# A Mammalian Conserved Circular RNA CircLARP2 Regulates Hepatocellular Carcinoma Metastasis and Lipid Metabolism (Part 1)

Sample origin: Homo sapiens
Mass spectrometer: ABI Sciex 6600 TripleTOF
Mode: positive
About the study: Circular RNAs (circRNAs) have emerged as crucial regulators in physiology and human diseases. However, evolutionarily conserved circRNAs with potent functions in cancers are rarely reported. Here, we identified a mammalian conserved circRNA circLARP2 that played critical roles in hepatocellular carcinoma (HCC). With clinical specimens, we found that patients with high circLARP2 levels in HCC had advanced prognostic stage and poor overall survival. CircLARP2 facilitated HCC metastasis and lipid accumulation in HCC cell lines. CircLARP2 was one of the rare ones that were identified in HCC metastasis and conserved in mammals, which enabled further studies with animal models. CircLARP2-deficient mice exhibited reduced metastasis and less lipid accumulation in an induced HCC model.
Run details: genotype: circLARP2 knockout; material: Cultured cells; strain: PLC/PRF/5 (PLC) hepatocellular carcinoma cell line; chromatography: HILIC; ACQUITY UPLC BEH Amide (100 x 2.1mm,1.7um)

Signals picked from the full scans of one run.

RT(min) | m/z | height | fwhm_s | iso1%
5.09 | 993.540 | 1.7e4 | 5 | 30
5.09 | 829.540 | 1.6e4 | 5 | 22
5.09 | 952.541 | 1.5e4 | 5 | 86
5.09 | 543.087 | 1.3e4 | 3 | -
5.09 | 1075.545 | 1.2e4 | 5 | -
5.09 | 161.036 | 1.1e4 | 5 | -
5.09 | 747.531 | 1.1e4 | 5 | 26
5.09 | 707.090 | 8.8e3 | 4 | -
5.09 | 1116.557 | 7.0e3 | 5 | 55
5.09 | 953.096 | 6.0e3 | 3 | -
5.09 | 1103.065 | 3.0e3 | 3 | -
5.09 | 759.511 | 3.0e3 | 3 | -
5.09 | 104.672 | 2.8e3 | 24 | -
5.09 | 775.046 | 2.4e3 | 3 | -
5.10 | 911.544 | 1.5e4 | 4 | 33
5.10 | 952.532 | 1.3e4 | 5 | 95
5.10 | 1116.544 | 1.2e4 | 4 | 33
5.10 | 871.038 | 9.9e3 | 7 | 58
5.10 | 706.533 | 8.6e3 | 5 | -
5.10 | 1198.553 | 7.8e3 | 4 | -
5.10 | 665.531 | 5.8e3 | 5 | -
5.10 | 272.006 | 4.4e3 | 16 | -
5.10 | 106.995 | 4.1e3 | 11 | -
5.11 | 788.536 | 1.5e4 | 5 | 55
5.11 | 1034.544 | 1.3e4 | 5 | 76
5.11 | 1157.546 | 7.0e3 | 5 | 57
5.11 | 1142.501 | 3.3e3 | 6 | -
5.11 | 818.968 | 2.9e3 | 13 | -
5.12 | 518.013 | 1.5e4 | 11 | 19
5.12 | 854.995 | 1.3e4 | 7 | -
5.12 | 682.016 | 1.3e4 | 17 | -
5.12 | 676.900 | 1.1e4 | 17 | -
5.12 | 638.510 | 9.3e3 | 17 | -
5.12 | 595.153 | 8.3e3 | 23 | -
5.12 | 789.029 | 5.7e3 | 7 | -
5.12 | 1007.364 | 5.2e3 | 5 | -
5.12 | 758.644 | 4.9e3 | 10 | -
5.12 | 998.038 | 4.2e3 | 5 | -
5.12 | 449.975 | 3.1e3 | 5 | -
5.12 | 514.404 | 2.8e3 | 7 | -
5.12 | 800.513 | 2.5e3 | 4 | -
5.14 | 431.659 | 1.0e4 | 5 | 20
5.14 | 762.515 | 4.9e3 | 16 | -
5.14 | 721.514 | 4.7e3 | 6 | -
5.14 | 855.492 | 3.0e3 | 7 | -
5.15 | 673.018 | 3.9e3 | 3 | -
5.15 | 584.987 | 3.5e3 | 5 | -
5.15 | 557.067 | 3.4e3 | 3 | -
5.15 | 1167.367 | 3.4e3 | 5 | -
5.15 | 256.978 | 2.6e3 | 4 | -
5.16 | 1082.538 | 1.9e4 | 4 | 27
5.16 | 1016.023 | 1.9e4 | 3 | 40
5.16 | 1158.043 | 1.8e4 | 4 | 33
5.16 | 1123.538 | 1.7e4 | 3 | 35
5.16 | 765.516 | 1.3e4 | 4 | 25
5.16 | 960.037 | 1.3e4 | 5 | -
5.16 | 1098.024 | 1.2e4 | 5 | 27
5.16 | 847.519 | 1.2e4 | 4 | 35
5.16 | 806.512 | 1.2e4 | 5 | 60
5.16 | 672.519 | 1.1e4 | 3 | -
5.16 | 724.512 | 1.1e4 | 3 | -
5.16 | 1124.034 | 1.1e4 | 4 | -
5.16 | 683.513 | 1.1e4 | 3 | -
5.16 | 796.022 | 1.1e4 | 4 | 56
5.16 | 360.003 | 1.1e4 | 5 | -
5.16 | 888.517 | 9.9e3 | 3 | 62
5.16 | 929.520 | 9.3e3 | 3 | -
5.16 | 1052.521 | 8.7e3 | 3 | 86
5.16 | 1180.022 | 8.1e3 | 4 | 38
5.16 | 970.522 | 7.5e3 | 4 | 77
5.16 | 1093.525 | 7.5e3 | 4 | 39
5.16 | 407.042 | 7.4e3 | 5 | -
5.16 | 1012.023 | 7.4e3 | 3 | -
5.16 | 1134.528 | 6.9e3 | 4 | 114
5.16 | 642.513 | 6.3e3 | 3 | -
5.16 | 1194.380 | 5.4e3 | 3 | -
5.16 | 1176.049 | 4.7e3 | 5 | -
5.16 | 1030.023 | 4.4e3 | 3 | -
5.16 | 1076.548 | 4.2e3 | 8 | -
5.16 | 1002.709 | 4.0e3 | 3 | 172
5.16 | 1194.031 | 4.0e3 | 3 | -
5.16 | 1012.522 | 3.9e3 | 3 | -
5.16 | 948.027 | 3.8e3 | 3 | -
5.16 | 1036.041 | 3.0e3 | 9 | -
5.16 | 1190.038 | 2.4e3 | 7 | -
5.17 | 518.009 | 1.3e4 | 7 | -
5.17 | 1083.041 | 1.2e4 | 5 | 17
5.17 | 1164.534 | 1.2e4 | 5 | 78
5.17 | 1042.034 | 8.5e3 | 5 | -
5.17 | 1175.527 | 6.7e3 | 3 | -
5.17 | 1139.709 | 5.0e3 | 3 | 112
5.17 | 714.021 | 4.8e3 | 4 | -
5.17 | 1094.030 | 4.6e3 | 5 | -
5.17 | 1084.698 | 4.5e3 | 4 | 106
5.17 | 921.028 | 4.5e3 | 3 | -
5.17 | 1176.028 | 4.2e3 | 3 | -
5.17 | 841.026 | 3.7e3 | 4 | -
5.18 | 664.994 | 3.1e3 | 11 | -
5.19 | 1091.030 | 1.8e4 | 17 | 32
5.19 | 513.409 | 1.7e4 | 7 | 22
5.19 | 679.514 | 1.6e4 | 9 | -
5.19 | 602.034 | 1.5e4 | 3 | -
5.19 | 1173.032 | 1.3e4 | 11 | 26
5.19 | 520.034 | 1.2e4 | 3 | -
5.19 | 1199.047 | 1.2e4 | 9 | -
5.19 | 952.688 | 1.1e4 | 9 | -
5.19 | 1049.527 | 1.1e4 | 15 | -
5.19 | 684.036 | 9.3e3 | 3 | -
5.19 | 274.025 | 6.8e3 | 3 | -
5.19 | 1007.355 | 6.6e3 | 9 | -
5.19 | 1151.682 | 4.8e3 | 3 | -
5.19 | 272.001 | 4.2e3 | 7 | -
5.19 | 1003.891 | 4.0e3 | 17 | -
5.19 | 922.142 | 3.8e3 | 18 | -
5.19 | 349.914 | 3.6e3 | 12 | -
5.19 | 635.040 | 2.8e3 | 8 | -
5.19 | 765.021 | 2.4e3 | 17 | -
5.19 | 529.020 | 2.3e3 | 18 | -
5.20 | 980.021 | 1.3e4 | 7 | -
5.20 | 1089.698 | 1.1e4 | 10 | -
5.20 | 1171.365 | 1.1e4 | 9 | 108
5.20 | 1117.040 | 1.0e4 | 9 | -
5.20 | 1035.024 | 9.9e3 | 9 | -
5.20 | 898.020 | 7.8e3 | 8 | -
5.20 | 1144.692 | 7.7e3 | 4 | -
5.20 | 1199.368 | 7.6e3 | 8 | -
5.20 | 840.396 | 5.9e3 | 18 | -
5.20 | 850.999 | 3.6e3 | 5 | -
5.20 | 881.269 | 2.6e3 | 11 | -
5.20 | 845.524 | 2.3e3 | 5 | -
5.21 | 188.997 | 1.3e4 | 5 | -
5.21 | 967.525 | 1.1e4 | 13 | -
5.21 | 1144.369 | 1.0e4 | 12 | -
5.21 | 928.026 | 6.5e3 | 20 | 53
5.21 | 1124.347 | 4.2e3 | 7 | -
5.21 | 1179.350 | 3.7e3 | 8 | -
5.21 | 582.991 | 2.8e3 | 15 | -
5.21 | 80.453 | 2.5e3 | 4 | -
5.22 | 1101.001 | 1.3e4 | 16 | 34
5.22 | 896.499 | 1.1e4 | 16 | -
5.22 | 1142.009 | 1.1e4 | 14 | 87
5.22 | 431.665 | 9.1e3 | 3 | -
5.22 | 1101.508 | 6.5e3 | 15 | 69
5.22 | 987.671 | 3.8e3 | 7 | -
5.22 | 1152.016 | 3.3e3 | 9 | -
5.22 | 1196.985 | 2.4e3 | 17 | -
5.22 | 72.358 | 2.1e3 | 5 | -
5.24 | 977.998 | 1.8e4 | 15 | 25
5.24 | 1019.004 | 1.5e4 | 15 | -
5.24 | 979.683 | 1.4e4 | 5 | 32
5.24 | 1060.002 | 1.4e4 | 15 | -
5.24 | 518.013 | 1.3e4 | 11 | 22
5.24 | 1101.012 | 1.2e4 | 5 | 37
5.24 | 814.499 | 1.1e4 | 14 | 11
5.24 | 1131.532 | 9.9e3 | 15 | -
5.24 | 1183.010 | 8.8e3 | 14 | 34
5.24 | 1019.503 | 8.2e3 | 15 | 19
5.24 | 870.351 | 5.6e3 | 7 | -
5.24 | 925.351 | 4.3e3 | 9 | 100
5.24 | 72.376 | 3.6e3 | 4 | -
5.24 | 64.820 | 3.1e3 | 6 | -
5.25 | 608.985 | 1.8e4 | 7 | -
5.25 | 268.166 | 1.7e4 | 26 | -
5.25 | 1062.025 | 1.6e4 | 11 | 17
5.25 | 188.999 | 1.6e4 | 12 | 7
5.25 | 979.693 | 1.6e4 | 9 | 28
5.25 | 1144.031 | 1.5e4 | 11 | -
5.25 | 1034.689 | 1.4e4 | 14 | -
5.25 | 456.961 | 1.3e4 | 8 | -
5.25 | 1144.361 | 1.0e4 | 12 | -
5.25 | 1062.357 | 9.5e3 | 14 | -
5.25 | 773.495 | 9.1e3 | 18 | -
5.25 | 978.504 | 8.8e3 | 16 | -
5.25 | 1089.360 | 8.6e3 | 8 | -
5.25 | 937.501 | 8.1e3 | 16 | 70
5.25 | 1060.504 | 7.9e3 | 14 | -
5.25 | 1007.690 | 7.3e3 | 10 | -
5.25 | 773.997 | 4.1e3 | 17 | -
5.25 | 1050.027 | 3.8e3 | 11 | -
5.25 | 62.324 | 3.4e3 | 6 | -
5.25 | 1071.992 | 3.2e3 | 7 | -
5.25 | 1172.368 | 3.0e3 | 3 | -
5.25 | 960.341 | 3.0e3 | 4 | -
5.25 | 1070.015 | 2.6e3 | 10 | -
5.25 | 1070.352 | 2.3e3 | 6 | -
5.25 | 1097.692 | 2.2e3 | 6 | -
5.26 | 936.998 | 1.9e4 | 16 | -
5.26 | 855.503 | 9.9e3 | 16 | -
5.26 | 897.686 | 9.1e3 | 9 | 14
5.26 | 764.019 | 8.5e3 | 20 | -
5.26 | 1090.530 | 7.8e3 | 16 | -
5.26 | 980.361 | 7.1e3 | 8 | -
5.26 | 436.010 | 6.5e3 | 18 | -
5.26 | 867.984 | 6.3e3 | 7 | -
5.26 | 1035.359 | 4.7e3 | 5 | -
5.26 | 561.010 | 4.2e3 | 8 | -
5.26 | 932.998 | 4.2e3 | 9 | -
5.26 | 1097.345 | 4.0e3 | 6 | -
5.26 | 269.796 | 2.4e3 | 12 | -
5.26 | 722.056 | 2.3e3 | 5 | -
